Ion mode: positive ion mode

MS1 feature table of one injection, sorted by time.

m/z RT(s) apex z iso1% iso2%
114.018 854 1.0e1 - - -
715.207 854 9.1e0 - - -
466.425 855 1.2e1 - - -
114.079 855 6.6e0 - - -
614.493 855 1.7e1 - - -
658.516 855 1.0e1 - - -
186.986 856 3.6e1 - - -
142.994 856 1.8e1 - - -
526.444 856 1.6e1 - - -
101.505 856 1.2e1 - - -
102.127 856 1.1e1 - - -
223.995 856 2.6e1 - - -
101.969 856 7.1e0 - - -
101.011 857 1.6e1 - - -
113.969 857 1.4e1 - - -
182.194 857 8.1e0 - - -
140.998 858 4.4e1 - - -
570.467 858 1.2e1 - - -
422.385 858 1.1e1 - - -
478.476 858 7.1e0 - - -
182.967 858 4.7e1 - - -
524.526 858 1.2e1 - - -
580.578 858 1.1e1 - - -
101.510 858 1.1e1 - - -
241.893 859 2.7e1 - - -
101.074 859 2.4e1 - - -
145.963 859 2.3e1 - - -
110.021 859 2.1e1 - - -
165.994 860 1.8e1 - - -
632.630 860 6.1e0 - - -
140.956 860 1.0e1 - - -
622.635 861 9.1e0 - - -
480.463 861 1.6e1 - - -
117.968 861 1.3e1 - - -
223.997 862 2.2e1 - - -
590.566 862 1.0e1 - - -
417.254 862 7.1e0 - - -
550.556 862 5.8e0 - - -
492.459 862 1.1e1 - - -
552.571 862 1.0e1 - - -
